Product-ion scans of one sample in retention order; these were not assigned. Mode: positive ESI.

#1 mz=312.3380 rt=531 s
m/z, intensity
251.1153, 1.00
141.0542, 0.92
158.1552, 0.92
149.0915, 0.90
119.0851, 0.88
182.1084, 0.84
116.1109, 0.82
213.1275, 0.82
256.2562, 0.82
219.9603, 0.80
161.0984, 0.78
197.0826, 0.75
280.2268, 0.73
107.0926, 0.69
267.1394, 0.69
164.1238, 0.67
133.1018, 0.65
99.9791, 0.63
253.1031, 0.63
219.1080, 0.59
182.0279, 0.35
243.1991, 0.33
206.1195, 0.12

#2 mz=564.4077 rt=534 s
m/z, intensity
504.3690, 1.00
370.2587, 0.69
483.3915, 0.60
391.2043, 0.50
333.2319, 0.49
164.0784, 0.48
482.3860, 0.45
226.9498, 0.44
452.2624, 0.40
562.3870, 0.38
399.2900, 0.36
562.4172, 0.36
217.1071, 0.34
258.1328, 0.34
506.3638, 0.34
505.3661, 0.33
279.1758, 0.31
142.9854, 0.30
197.0818, 0.30
197.1084, 0.30
123.1110, 0.30
561.4311, 0.29
230.9398, 0.28
392.2386, 0.28
528.8020, 0.28
170.0880, 0.27
173.1281, 0.27
343.1950, 0.27
266.2172, 0.27
291.1980, 0.27
219.1264, 0.26
240.1985, 0.26
352.2283, 0.26
454.3108, 0.26
109.0976, 0.25
149.0968, 0.25

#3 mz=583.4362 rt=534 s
m/z, intensity
235.1449, 1.00
207.1059, 0.75
238.1060, 0.75
185.1286, 0.64
123.1220, 0.61
265.1987, 0.61
226.9478, 0.58
252.8760, 0.58
195.0849, 0.57
165.0716, 0.56
335.2441, 0.56
457.3576, 0.56
197.1407, 0.53
219.0999, 0.51
158.9689, 0.50
240.1152, 0.49
156.0945, 0.48
250.1637, 0.48
151.1493, 0.47
216.9281, 0.47
278.1425, 0.47
105.0696, 0.46
119.0877, 0.46
175.1557, 0.45
220.0909, 0.45
154.0774, 0.44
157.1023, 0.44
492.3524, 0.44
563.4306, 0.44
171.1163, 0.43
259.1480, 0.43
275.1994, 0.43
527.4573, 0.43
190.1378, 0.42
254.2769, 0.42
254.7436, 0.42

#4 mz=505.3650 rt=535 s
m/z, intensity
503.4034, 1.00
503.3422, 0.81
393.2189, 0.55
445.2705, 0.55
417.2895, 0.50
150.1435, 0.40
186.0160, 0.39
503.2384, 0.39
143.0447, 0.36
361.2801, 0.34
230.1115, 0.33
162.1032, 0.31
485.4078, 0.31
236.0917, 0.30
264.1620, 0.30
195.0569, 0.29
463.3398, 0.29
349.1827, 0.29
447.2574, 0.28
447.3828, 0.28
98.9174, 0.28
193.0827, 0.28
249.0731, 0.28
324.2389, 0.28
341.1954, 0.28
373.0106, 0.28
130.1746, 0.27
233.1984, 0.27
351.1902, 0.27
441.3789, 0.27
489.2917, 0.27
291.1161, 0.26
333.2024, 0.26
391.1989, 0.26
445.3779, 0.26
184.9832, 0.26

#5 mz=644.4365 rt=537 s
m/z, intensity
641.4424, 1.00
642.4319, 0.98
586.4129, 0.97
641.9310, 0.73
320.1481, 0.72
267.0814, 0.65
288.9238, 0.57
585.3940, 0.56
232.1388, 0.55
452.2804, 0.55
634.8427, 0.55
280.1574, 0.54
279.1522, 0.53
293.8256, 0.53
534.3016, 0.53
263.0955, 0.50
334.3080, 0.50
406.2557, 0.50
89.1170, 0.49
264.2622, 0.49
134.0682, 0.48
302.8737, 0.48
439.2873, 0.48
235.0683, 0.47
235.1019, 0.47
234.1470, 0.46
250.0981, 0.46
509.3129, 0.46
389.2555, 0.45
392.8489, 0.45
439.1997, 0.45
479.3009, 0.45
500.4803, 0.45
560.3115, 0.45
586.5134, 0.45
641.3284, 0.45

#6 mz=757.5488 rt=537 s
m/z, intensity
755.5386, 1.00
755.4705, 0.88
713.3724, 0.84
273.1853, 0.82
157.1820, 0.81
209.1974, 0.79
185.1077, 0.77
215.1448, 0.71
244.1950, 0.71
248.1755, 0.71
337.1304, 0.71
341.8979, 0.69
373.2682, 0.68
239.1659, 0.66
378.2451, 0.66
754.5344, 0.66
117.0912, 0.63
303.1162, 0.63
118.0948, 0.62
253.0656, 0.62
477.3098, 0.62
530.2716, 0.62
141.1254, 0.60
313.1606, 0.60
379.9153, 0.60
159.1042, 0.59
454.2932, 0.59
483.8390, 0.59
561.3673, 0.59
712.3892, 0.59
319.2195, 0.57
320.2267, 0.57
377.2471, 0.57
415.3078, 0.57
492.8776, 0.57
543.3864, 0.57

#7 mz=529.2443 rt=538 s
m/z, intensity
463.2996, 1.00
225.0750, 0.81
485.4034, 0.72
463.3339, 0.70
483.2221, 0.70
464.3032, 0.64
137.0576, 0.58
334.3007, 0.55
123.0822, 0.54
289.1398, 0.53
303.2030, 0.53
527.4363, 0.52
140.0800, 0.50
158.1142, 0.50
443.3893, 0.49
473.3284, 0.49
468.3963, 0.48
152.0567, 0.47
152.1549, 0.47
171.1382, 0.47
417.2290, 0.47
526.8399, 0.47
138.0638, 0.46
482.3212, 0.46
192.0195, 0.45
485.2245, 0.45
184.0640, 0.44
351.1866, 0.44
449.2423, 0.44
473.2919, 0.44
112.1184, 0.43
504.3260, 0.43
179.1850, 0.42
364.7273, 0.42
444.3831, 0.42
526.3003, 0.42

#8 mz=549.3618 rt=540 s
m/z, intensity
183.0640, 1.00
293.1699, 0.80
547.3704, 0.52
377.1909, 0.51
489.3173, 0.47
437.2126, 0.46
546.3743, 0.46
294.1729, 0.36
165.0527, 0.35
243.0871, 0.33
207.0648, 0.32
479.3054, 0.29
490.3181, 0.29
277.1787, 0.29
327.1628, 0.26
380.2802, 0.25
202.0880, 0.24
317.1936, 0.24
266.1325, 0.23
289.2075, 0.23
226.0737, 0.22
265.0686, 0.22
204.1331, 0.22
333.2679, 0.22
139.1111, 0.21
155.1053, 0.21
293.1437, 0.21
363.3184, 0.21
476.2861, 0.21
163.1437, 0.20
225.0225, 0.20
298.7625, 0.20
320.1448, 0.20
438.2014, 0.20
485.3726, 0.20
194.0825, 0.20

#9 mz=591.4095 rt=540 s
m/z, intensity
589.3774, 1.00
477.3129, 0.95
589.4886, 0.61
480.2786, 0.60
479.2566, 0.57
102.0658, 0.54
480.2555, 0.54
129.0575, 0.52
247.2233, 0.52
531.3497, 0.51
178.9985, 0.50
248.0690, 0.50
249.1862, 0.47
309.3228, 0.47
409.2742, 0.46
275.1232, 0.46
468.1507, 0.46
480.2654, 0.46
589.2289, 0.45
139.1111, 0.43
193.0892, 0.43
477.2509, 0.43
223.0563, 0.42
385.2747, 0.42
265.1463, 0.41
284.1124, 0.41
461.3106, 0.41
122.0598, 0.40
238.0961, 0.40
455.2993, 0.40
479.3316, 0.40
501.4293, 0.40
110.1044, 0.39
194.0936, 0.39
386.0618, 0.39
478.2820, 0.39

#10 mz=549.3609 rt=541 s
m/z, intensity
546.3792, 1.00
547.3776, 0.75
377.1920, 0.50
183.0660, 0.45
489.3233, 0.43
478.3266, 0.42
165.0531, 0.39
491.3325, 0.38
378.1950, 0.36
435.2546, 0.36
434.2527, 0.34
437.2178, 0.34
493.2667, 0.32
438.2119, 0.30
363.1933, 0.28
96.0953, 0.28
177.1712, 0.26
181.0522, 0.26
151.1100, 0.25
207.1271, 0.25
288.3011, 0.25
291.1605, 0.25
399.3295, 0.25
438.4619, 0.25
248.1286, 0.25
312.2104, 0.25
487.4007, 0.25
546.4504, 0.25
45.0716, 0.24
337.2000, 0.24
376.1892, 0.24
401.1452, 0.24
238.0746, 0.24
250.1990, 0.24
296.1468, 0.24
305.1365, 0.24

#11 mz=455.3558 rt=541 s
m/z, intensity
153.0542, 1.00
154.0581, 0.18
171.0647, 0.11
144.0177, 0.10
123.0756, 0.09
215.1230, 0.07
91.0533, 0.07
204.1503, 0.07
125.0976, 0.06
125.0622, 0.06
236.1346, 0.06
155.0632, 0.06
138.0638, 0.06
453.4030, 0.06
121.1095, 0.06
135.0472, 0.06
125.1310, 0.06
175.1319, 0.05
319.1948, 0.05
413.3714, 0.05
167.0644, 0.05
195.1094, 0.05
251.1254, 0.05
399.1466, 0.05
65.0839, 0.05
249.1894, 0.05
391.2846, 0.05
121.0767, 0.05
452.4627, 0.05
283.1136, 0.05
366.3407, 0.05
422.3711, 0.05
93.0719, 0.04
181.0456, 0.04
190.0993, 0.04
223.1009, 0.04

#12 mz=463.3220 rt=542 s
m/z, intensity
461.3293, 1.00
291.2246, 0.62
351.1752, 0.62
239.0573, 0.61
461.2797, 0.61
461.4905, 0.57
385.2758, 0.55
250.1105, 0.52
375.2971, 0.52
219.1053, 0.51
343.1967, 0.51
220.1407, 0.50
192.1214, 0.49
293.1843, 0.49
329.2391, 0.48
334.1948, 0.48
389.2552, 0.48
444.8275, 0.48
123.1196, 0.47
133.1020, 0.47
461.3949, 0.47
161.1290, 0.46
205.1177, 0.46
220.2145, 0.46
307.1490, 0.46
361.2420, 0.46
408.2316, 0.45
417.3380, 0.45
445.3020, 0.45
323.1746, 0.44
359.3040, 0.44
405.2892, 0.44
167.0725, 0.43
197.0856, 0.43
321.2994, 0.43
121.0656, 0.42

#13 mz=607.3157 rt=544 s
m/z, intensity
605.3969, 1.00
547.2669, 0.64
570.3814, 0.53
253.1161, 0.51
326.1948, 0.50
604.5193, 0.46
138.0916, 0.44
451.2732, 0.43
137.0575, 0.42
520.2904, 0.42
133.0652, 0.41
219.1731, 0.40
223.1422, 0.40
437.2660, 0.40
442.1616, 0.40
454.3013, 0.40
263.1728, 0.39
604.4058, 0.39
270.2292, 0.38
354.1689, 0.38
456.7397, 0.38
476.4159, 0.38
604.3484, 0.38
149.1281, 0.37
163.1437, 0.37
303.1888, 0.37
467.2462, 0.37
279.2318, 0.36
290.1997, 0.36
304.1113, 0.36
373.2640, 0.36
391.1974, 0.36
524.9406, 0.36
549.4528, 0.36
573.4611, 0.36
263.1239, 0.35

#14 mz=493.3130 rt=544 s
m/z, intensity
347.2227, 1.00
491.4084, 1.00
220.9298, 0.92
193.1229, 0.83
319.2263, 0.82
377.2313, 0.82
491.1818, 0.80
419.2675, 0.77
185.1320, 0.75
203.1020, 0.75
305.1420, 0.75
309.2069, 0.75
318.2811, 0.75
151.0740, 0.73
161.1012, 0.73
203.1700, 0.73
210.1454, 0.73
226.9641, 0.73
490.2912, 0.72
165.0560, 0.70
165.1634, 0.70
172.1105, 0.70
378.2642, 0.68
418.2248, 0.68
425.2468, 0.68
429.3322, 0.68
124.0400, 0.67
139.1120, 0.67
207.1068, 0.67
209.0706, 0.67
365.3086, 0.67
431.3089, 0.67
253.1034, 0.65
254.2890, 0.63
491.4597, 0.63
123.0754, 0.62

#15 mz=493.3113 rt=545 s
m/z, intensity
491.3748, 1.00
491.3046, 0.73
491.3365, 0.72
491.4091, 0.69
357.2281, 0.67
491.3210, 0.67
191.0221, 0.64
363.2951, 0.61
305.1638, 0.59
159.0815, 0.58
477.4851, 0.58
335.1632, 0.56
153.0497, 0.55
493.3164, 0.55
236.1587, 0.54
278.1818, 0.54
295.1984, 0.54
140.0421, 0.52
256.2638, 0.52
179.1395, 0.51
298.2384, 0.51
319.2263, 0.51
432.2032, 0.51
179.1048, 0.49
217.0918, 0.49
424.2213, 0.49
232.0962, 0.48
255.1912, 0.48
380.8621, 0.48
435.3328, 0.48
246.2445, 0.47
253.1034, 0.47
490.4322, 0.47
153.1236, 0.46
263.1695, 0.46
235.0437, 0.45

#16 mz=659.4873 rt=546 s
m/z, intensity
599.4371, 1.00
547.3313, 0.90
577.4596, 0.77
657.4321, 0.71
600.4378, 0.66
602.4125, 0.53
657.4996, 0.51
656.4888, 0.47
465.3298, 0.44
117.0889, 0.38
578.4604, 0.38
477.3122, 0.38
204.1300, 0.37
207.1167, 0.37
281.1014, 0.37
504.3253, 0.37
93.9455, 0.36
548.3280, 0.34
111.1153, 0.33
221.1369, 0.32
221.0429, 0.31
495.3768, 0.31
250.1231, 0.31
263.1211, 0.31
329.2141, 0.31
459.2527, 0.31
478.3121, 0.31
515.2813, 0.31
118.1271, 0.30
215.1723, 0.30
301.2096, 0.30
600.3293, 0.30
261.0685, 0.29
261.0910, 0.29
308.1823, 0.29
487.3206, 0.29

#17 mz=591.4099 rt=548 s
m/z, intensity
589.4849, 1.00
479.2575, 0.74
589.4326, 0.66
517.3023, 0.63
478.3244, 0.54
461.2512, 0.51
236.1173, 0.50
298.3098, 0.50
288.0064, 0.47
263.1369, 0.43
131.0728, 0.40
286.1652, 0.40
514.1790, 0.39
575.1440, 0.39
135.1186, 0.38
194.0820, 0.38
307.1486, 0.38
279.1716, 0.37
292.1999, 0.36
342.2065, 0.36
530.4584, 0.36
555.3565, 0.35
241.1827, 0.35
381.2152, 0.35
529.3451, 0.35
589.3658, 0.35
123.0432, 0.34
123.0797, 0.34
182.0869, 0.34
294.0980, 0.34
397.4375, 0.34
461.3659, 0.34
501.4682, 0.34
518.2941, 0.34
562.2767, 0.34
589.1325, 0.34

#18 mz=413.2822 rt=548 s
m/z, intensity
411.3440, 1.00
411.4680, 0.46
189.0130, 0.35
301.1408, 0.35
197.1393, 0.26
90.9734, 0.25
190.9862, 0.23
302.1474, 0.22
109.1064, 0.22
183.1278, 0.22
311.2328, 0.21
171.0054, 0.21
251.1973, 0.20
270.1635, 0.20
250.1511, 0.20
344.2788, 0.19
45.9105, 0.18
189.1258, 0.18
225.0458, 0.18
226.9518, 0.18
157.0020, 0.18
199.1135, 0.18
397.2352, 0.18
112.0044, 0.17
114.0931, 0.17
161.0909, 0.17
333.7433, 0.17
344.1791, 0.17
371.2552, 0.17
109.0665, 0.16
149.0939, 0.16
189.0875, 0.16
210.0932, 0.16
147.0763, 0.15
308.2379, 0.15
329.1992, 0.15

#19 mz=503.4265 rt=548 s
m/z, intensity
501.3850, 1.00
501.4238, 0.90
486.3937, 0.78
443.3376, 0.70
135.1172, 0.64
415.3901, 0.63
157.0993, 0.59
416.3297, 0.55
367.3347, 0.54
276.2065, 0.53
277.1732, 0.50
501.3130, 0.49
119.0851, 0.47
501.2348, 0.47
236.0025, 0.46
313.2762, 0.44
181.0826, 0.43
469.3585, 0.43
193.0768, 0.42
404.3876, 0.42
137.1249, 0.41
360.2511, 0.41
383.3673, 0.41
392.2803, 0.41
219.0049, 0.40
262.1563, 0.40
265.1425, 0.40
293.1635, 0.40
345.0436, 0.40
401.2957, 0.40
485.4153, 0.40
483.2690, 0.39
485.3452, 0.39
307.2253, 0.38
313.2057, 0.38
443.2080, 0.38

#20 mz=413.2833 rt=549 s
m/z, intensity
189.0143, 1.00
301.1398, 0.94
411.3433, 0.63
171.0042, 0.28
302.1444, 0.20
190.0174, 0.08
155.0900, 0.06
305.1354, 0.06
173.1300, 0.06
171.0392, 0.05
286.1919, 0.05
140.1478, 0.05
164.9124, 0.05
174.1056, 0.05
382.2532, 0.05
107.0860, 0.05
232.2079, 0.05
263.1754, 0.05
373.1555, 0.05
410.4553, 0.05
155.0057, 0.05
170.9710, 0.05
229.1638, 0.05
259.1677, 0.05
110.1061, 0.04
191.0246, 0.04
301.1779, 0.04
327.2662, 0.04
342.8397, 0.04
352.6790, 0.04
206.1136, 0.04
262.1561, 0.04
299.3432, 0.04
382.2221, 0.04
153.0568, 0.04
159.9056, 0.04

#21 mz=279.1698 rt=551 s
m/z, intensity
149.0238, 1.00
187.1057, 0.19
179.0007, 0.18
224.1289, 0.15
117.0070, 0.14
121.0294, 0.14
137.1692, 0.13
155.0331, 0.13
167.0023, 0.13
130.0063, 0.12
91.0550, 0.12
226.9848, 0.12
197.0094, 0.11
222.9874, 0.11
161.9914, 0.11
160.9924, 0.11
150.0234, 0.10
123.0753, 0.09
206.0509, 0.09
93.9879, 0.09
194.9925, 0.08
204.9781, 0.08
111.9981, 0.07
150.9759, 0.07
112.9966, 0.07
203.0308, 0.07
227.1107, 0.07
179.1926, 0.06
215.0232, 0.05
179.0674, 0.04

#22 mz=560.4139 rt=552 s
m/z, intensity
500.3712, 1.00
236.1254, 0.80
448.2651, 0.66
558.3755, 0.56
388.2429, 0.45
305.1767, 0.34
498.3580, 0.34
254.1371, 0.32
501.3702, 0.32
234.1133, 0.29
558.4455, 0.22
449.2701, 0.21
252.1221, 0.21
389.2443, 0.20
386.2296, 0.18
557.4385, 0.18
257.0934, 0.17
502.3870, 0.17
499.3597, 0.16
503.3386, 0.15
255.1413, 0.15
291.1529, 0.15
276.1206, 0.14
451.2298, 0.14
413.2584, 0.13
239.0909, 0.13
404.3316, 0.12
451.2896, 0.11
557.2851, 0.11
165.0967, 0.11
306.1740, 0.11
391.2072, 0.11
175.1367, 0.10
205.1235, 0.10
321.2455, 0.09
133.0077, 0.09

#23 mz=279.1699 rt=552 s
m/z, intensity
149.0231, 1.00
150.0213, 0.26
160.9919, 0.19
205.1108, 0.19
121.0304, 0.19
124.0399, 0.17
182.9931, 0.16
197.0155, 0.16
147.0281, 0.15
94.0322, 0.15
178.9980, 0.15
102.9906, 0.15
144.0340, 0.15
197.1217, 0.15
147.1126, 0.14
98.0994, 0.13
164.9816, 0.13
161.1566, 0.12
241.0035, 0.12
214.0175, 0.11
185.0857, 0.09
215.0670, 0.06

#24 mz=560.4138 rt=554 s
m/z, intensity
448.2675, 1.00
500.3719, 0.69
388.2479, 0.59
501.3711, 0.42
236.1290, 0.36
254.1385, 0.34
449.2656, 0.32
389.2413, 0.31
557.4102, 0.31
558.3784, 0.30
557.4410, 0.29
498.3551, 0.28
190.1144, 0.26
495.3002, 0.23
557.4972, 0.22
558.4273, 0.21
503.3282, 0.19
558.4437, 0.19
305.1705, 0.19
375.8367, 0.16
445.3014, 0.14
255.1430, 0.14
289.1391, 0.14
107.0493, 0.13
431.3136, 0.13
499.3538, 0.13
316.1998, 0.13
206.1224, 0.12
210.1308, 0.12
333.2272, 0.12
190.1372, 0.12
191.0302, 0.12
216.1016, 0.12
233.1108, 0.12
318.1344, 0.12
481.4331, 0.12

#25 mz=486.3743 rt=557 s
m/z, intensity
374.2292, 1.00
483.5307, 0.35
375.2320, 0.27
262.1050, 0.14
263.1106, 0.10
484.5331, 0.08
255.2857, 0.08
376.2362, 0.08
374.2990, 0.07
361.1795, 0.07
305.1266, 0.06
91.9518, 0.05
305.1743, 0.05
167.0256, 0.05
259.2824, 0.05
466.5237, 0.05
483.3820, 0.05
405.1729, 0.05
221.9723, 0.05
335.2251, 0.05
161.1289, 0.04
209.0734, 0.04
484.3201, 0.04
226.2497, 0.04
123.0445, 0.04
254.3060, 0.04
374.1181, 0.04
427.3055, 0.04

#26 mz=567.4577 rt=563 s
m/z, intensity
248.1240, 1.00
266.1378, 0.70
512.3602, 0.54
302.0433, 0.46
226.9491, 0.43
414.1685, 0.38
460.2715, 0.27
230.1273, 0.26
417.1635, 0.26
400.2387, 0.21
416.1679, 0.21
565.3566, 0.21
193.1276, 0.21
202.1206, 0.20
526.2888, 0.19
282.3196, 0.18
391.3031, 0.17
133.1063, 0.16
137.1062, 0.16
137.8833, 0.16
203.1235, 0.16
369.1832, 0.16
351.2043, 0.15
400.2825, 0.15
89.0905, 0.15
191.0934, 0.15
250.1479, 0.15
297.2602, 0.15
100.0728, 0.15
221.1307, 0.15
280.2933, 0.15
283.1496, 0.15
304.0408, 0.15
343.1720, 0.15
64.9729, 0.14
199.1472, 0.14

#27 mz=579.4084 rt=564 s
m/z, intensity
577.3702, 1.00
319.3152, 0.22
468.2577, 0.19
159.9739, 0.17
505.3851, 0.17
269.1734, 0.16
279.1353, 0.16
482.5565, 0.16
97.0594, 0.15
466.2405, 0.15
165.1659, 0.15
265.1168, 0.15
279.1985, 0.15
347.2992, 0.15
425.1606, 0.15
140.9598, 0.14
235.1260, 0.14
538.3867, 0.14
171.1093, 0.14
238.0988, 0.14
321.1673, 0.14
334.2710, 0.14
347.2324, 0.14
377.2158, 0.14
421.3321, 0.14
465.2444, 0.14
137.0924, 0.14
274.2157, 0.14
311.9322, 0.14
315.1887, 0.14
325.1315, 0.14
535.3107, 0.14
570.3765, 0.14
510.2650, 0.13
525.2231, 0.13
269.1016, 0.13

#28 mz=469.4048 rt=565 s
m/z, intensity
450.4319, 1.00
172.1122, 0.85
467.2983, 0.71
303.1225, 0.52
467.2585, 0.50
121.1004, 0.44
466.5496, 0.44
137.0666, 0.42
257.1564, 0.41
46.0238, 0.39
347.2098, 0.38
397.2986, 0.38
149.0601, 0.38
157.1442, 0.38
173.1301, 0.38
116.0598, 0.37
123.0797, 0.36
403.3076, 0.36
183.0874, 0.35
195.0648, 0.35
395.2937, 0.35
167.0719, 0.34
379.3211, 0.34
448.1745, 0.34
295.1467, 0.34
235.1288, 0.33
406.3511, 0.33
202.1724, 0.31
406.4320, 0.31
437.2363, 0.31
448.4442, 0.31
255.0510, 0.30
337.1991, 0.30
409.2289, 0.30
466.4863, 0.30
185.0478, 0.30

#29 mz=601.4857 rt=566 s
m/z, intensity
599.4606, 1.00
226.9564, 0.56
320.1832, 0.45
322.1666, 0.44
117.0931, 0.35
342.2690, 0.33
259.1294, 0.31
122.1034, 0.30
364.1943, 0.30
192.0623, 0.30
403.2796, 0.30
514.4066, 0.30
583.4697, 0.30
533.4559, 0.29
489.3890, 0.28
197.1217, 0.28
333.2767, 0.28
499.4066, 0.28
515.4117, 0.28
220.0990, 0.27
223.1271, 0.27
557.4823, 0.26
293.1736, 0.25
359.2884, 0.25
598.2739, 0.25
223.0884, 0.25
180.0621, 0.24
261.1100, 0.24
452.5165, 0.24
486.3760, 0.24
598.4122, 0.24
158.9633, 0.24
264.1387, 0.24
349.2860, 0.24
373.1481, 0.24
403.3120, 0.24

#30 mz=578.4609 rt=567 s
m/z, intensity
465.2517, 1.00
575.4086, 0.88
575.4954, 0.88
575.4507, 0.86
284.2929, 0.84
489.3384, 0.83
387.2423, 0.72
510.3209, 0.71
365.2240, 0.66
516.3469, 0.66
391.1649, 0.64
465.4098, 0.64
307.1063, 0.63
221.1837, 0.62
238.1412, 0.62
351.3680, 0.62
576.4728, 0.62
409.7681, 0.61
535.3002, 0.61
128.1429, 0.59
281.1767, 0.59
467.2536, 0.58
123.1126, 0.57
419.1930, 0.57
509.3141, 0.57
576.4184, 0.57
467.1289, 0.55
576.9457, 0.55
111.1171, 0.54
198.0979, 0.54
335.3409, 0.54
349.2335, 0.54
371.1741, 0.54
481.7338, 0.54
489.1579, 0.54
539.6006, 0.54

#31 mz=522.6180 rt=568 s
m/z, intensity
464.5186, 1.00
284.2928, 0.67
221.1218, 0.64
393.2545, 0.63
231.1024, 0.60
399.2091, 0.58
178.2240, 0.56
235.2326, 0.55
520.3145, 0.52
245.0712, 0.50
519.4119, 0.50
191.1485, 0.48
222.1530, 0.48
465.5275, 0.47
137.1319, 0.46
320.2545, 0.45
505.3667, 0.45
389.2743, 0.44
121.0984, 0.43
332.1199, 0.43
350.2054, 0.43
487.2895, 0.43
137.0550, 0.42
367.2050, 0.42
460.3490, 0.42
123.0366, 0.41
125.0972, 0.41
133.0857, 0.41
236.1646, 0.41
252.8782, 0.41
338.1940, 0.41
520.5168, 0.41
97.0652, 0.40
141.0164, 0.40
180.0728, 0.40
205.1937, 0.40

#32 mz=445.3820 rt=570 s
m/z, intensity
443.3467, 1.00
443.3151, 0.68
385.2206, 0.49
319.2686, 0.44
399.2330, 0.43
249.1197, 0.41
107.0864, 0.39
226.9518, 0.39
385.3104, 0.38
110.1417, 0.37
203.1811, 0.37
262.1048, 0.37
324.1952, 0.37
278.1848, 0.36
158.9633, 0.35
307.1625, 0.35
388.3206, 0.35
406.2108, 0.35
251.1248, 0.34
361.2680, 0.34
253.1918, 0.33
335.2248, 0.33
443.2178, 0.33
152.9461, 0.32
161.1363, 0.32
207.1351, 0.32
210.1221, 0.32
224.0080, 0.32
264.8638, 0.32
335.2503, 0.32
373.2289, 0.31
191.1017, 0.30
211.0463, 0.30
261.1390, 0.30
263.1208, 0.30
385.2617, 0.30

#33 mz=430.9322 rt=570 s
m/z, intensity
158.9642, 1.00
345.2766, 0.68
109.1081, 0.62
307.1241, 0.43
373.2789, 0.42
248.1719, 0.39
301.1402, 0.38
164.1084, 0.37
229.0043, 0.37
428.3219, 0.37
429.2749, 0.37
371.2781, 0.36
179.0913, 0.35
389.2625, 0.35
413.2520, 0.35
93.0774, 0.34
321.2347, 0.34
333.1941, 0.34
393.3493, 0.34
356.0475, 0.33
175.0709, 0.32
226.9520, 0.32
321.3132, 0.32
428.9936, 0.32
213.0054, 0.32
319.1904, 0.32
297.1367, 0.31
364.2133, 0.31
136.0549, 0.30
158.0162, 0.30
189.9561, 0.30
245.2271, 0.30
386.2682, 0.30
260.1493, 0.29
268.2172, 0.29
324.0805, 0.29

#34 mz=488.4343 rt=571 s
m/z, intensity
123.0398, 1.00
486.3989, 0.97
485.3996, 0.93
485.1878, 0.83
352.6871, 0.80
223.0560, 0.76
109.1059, 0.75
361.2797, 0.70
223.0976, 0.69
239.0056, 0.69
360.2628, 0.69
132.9825, 0.68
429.4022, 0.68
282.8687, 0.66
307.0686, 0.66
471.4719, 0.66
255.1975, 0.65
216.9247, 0.63
226.9452, 0.63
253.9717, 0.63
277.1735, 0.63
342.2878, 0.63
403.3121, 0.62
471.3466, 0.62
104.1107, 0.61
293.1433, 0.61
321.1245, 0.61
443.3425, 0.61
80.0021, 0.59
123.1262, 0.59
181.0867, 0.59
267.1917, 0.59
389.2158, 0.59
430.3356, 0.59
446.2725, 0.59
268.2599, 0.58

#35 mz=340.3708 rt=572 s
m/z, intensity
128.1070, 1.00
123.1194, 0.96
205.1405, 0.96
156.1304, 0.94
195.1815, 0.94
169.0481, 0.90
273.1387, 0.90
56.9959, 0.88
100.0925, 0.88
135.1133, 0.88
91.0588, 0.86
161.0934, 0.86
99.0796, 0.84
121.0970, 0.82
219.1109, 0.82
244.1436, 0.82
95.0831, 0.78
267.1096, 0.76
178.1629, 0.75
183.0712, 0.75
123.0355, 0.73
227.1407, 0.73
260.7082, 0.73
313.1916, 0.73
93.0678, 0.69
149.1327, 0.69
163.1486, 0.69
231.0691, 0.65
283.9741, 0.63
172.1625, 0.61
99.0201, 0.59
121.0632, 0.59
299.3090, 0.59
338.3367, 0.59
125.0987, 0.57
225.1294, 0.57

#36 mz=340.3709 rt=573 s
m/z, intensity
97.1006, 1.00
95.0890, 0.58
154.0460, 0.55
173.0543, 0.54
109.1031, 0.53
121.0676, 0.53
148.1113, 0.52
200.2442, 0.52
132.9572, 0.50
135.1186, 0.50
97.0633, 0.47
112.1098, 0.45
150.1359, 0.45
240.2194, 0.45
270.3051, 0.45
338.3626, 0.45
114.0931, 0.43
338.3403, 0.41
306.1380, 0.40
298.3118, 0.39
284.2964, 0.38
338.3482, 0.38
123.1173, 0.37
172.1182, 0.37
179.1713, 0.34
88.0846, 0.33
123.0378, 0.33
157.9312, 0.32
271.1492, 0.32
164.1493, 0.31
298.1705, 0.30
338.2820, 0.26

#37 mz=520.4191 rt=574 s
m/z, intensity
250.1434, 1.00
296.1452, 0.38
517.4608, 0.28
251.1446, 0.27
278.1385, 0.23
191.1066, 0.21
209.1194, 0.18
232.1331, 0.16
518.4323, 0.16
408.2732, 0.15
518.4753, 0.14
518.4025, 0.14
190.1250, 0.12
518.3396, 0.12
517.3773, 0.12
181.1201, 0.09
210.1135, 0.09
260.1225, 0.08
297.1499, 0.08
412.4565, 0.08
517.3608, 0.08
459.3385, 0.07
192.1139, 0.07
517.3474, 0.07
389.3963, 0.07
155.0704, 0.07
173.1302, 0.07
464.5523, 0.07
350.2727, 0.06
447.3382, 0.06
122.0661, 0.06
145.1110, 0.06
254.1334, 0.06
275.2680, 0.06
371.2323, 0.06
451.2348, 0.06

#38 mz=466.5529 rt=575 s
m/z, intensity
464.5151, 1.00
464.3061, 0.40
242.2841, 0.38
214.2498, 0.30
185.1752, 0.15
177.1232, 0.15
111.1132, 0.14
229.2124, 0.14
436.4672, 0.14
143.0874, 0.14
248.1345, 0.14
294.3154, 0.14
464.3981, 0.14
333.2420, 0.14
333.3365, 0.13
363.2344, 0.13
97.1026, 0.13
138.1314, 0.13
154.1127, 0.13
250.2206, 0.13
264.1293, 0.13
297.2880, 0.13
337.1629, 0.13
351.1786, 0.13
171.1093, 0.13
193.0848, 0.13
239.1226, 0.13
257.1024, 0.13
107.0783, 0.12
111.0439, 0.12
141.0851, 0.12
447.0970, 0.12
82.9446, 0.12
115.0967, 0.12
250.1167, 0.12
377.2930, 0.12

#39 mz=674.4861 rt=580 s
m/z, intensity
605.4062, 1.00
294.1332, 0.93
671.5556, 0.59
350.2022, 0.43
672.4966, 0.42
421.2409, 0.36
671.4205, 0.34
671.4771, 0.32
293.1736, 0.30
295.1358, 0.30
606.4124, 0.30
466.5319, 0.29
361.2722, 0.28
417.2961, 0.28
477.3139, 0.28
671.4357, 0.27
422.2723, 0.25
279.1239, 0.24
151.1490, 0.23
238.1480, 0.23
251.0936, 0.22
291.1329, 0.21
604.9579, 0.21
365.2002, 0.20
166.0952, 0.20
167.0874, 0.20
338.2127, 0.20
420.1890, 0.20
422.2437, 0.20
457.3950, 0.20
139.1391, 0.19
281.1975, 0.19
467.5174, 0.19
540.4623, 0.19
672.4615, 0.19
191.1845, 0.19

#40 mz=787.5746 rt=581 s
m/z, intensity
466.5370, 1.00
785.5073, 0.73
362.9272, 0.62
705.5331, 0.49
467.5343, 0.44
226.9554, 0.41
430.9128, 0.40
467.5647, 0.40
215.1577, 0.39
785.5161, 0.38
249.1050, 0.38
785.5396, 0.38
784.5819, 0.37
785.5898, 0.37
295.1197, 0.36
399.3329, 0.35
719.5300, 0.35
673.1085, 0.34
710.3956, 0.34
309.1193, 0.33
785.6792, 0.33
311.0084, 0.32
334.1073, 0.32
339.8691, 0.32
753.7164, 0.31
122.0992, 0.31
233.1768, 0.31
239.1257, 0.31
447.9077, 0.31
452.5231, 0.31
764.7889, 0.31
249.1513, 0.30
420.8542, 0.30
213.1800, 0.29
353.2554, 0.29
591.5704, 0.29

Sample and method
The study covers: Acropora, Porites
Acquired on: maXis
Sample: transect sample: C; extract: 70% methanol; setting: Starbuck island; material: coral or algae tissue disc; method: maXis qTOF positive mode
Title: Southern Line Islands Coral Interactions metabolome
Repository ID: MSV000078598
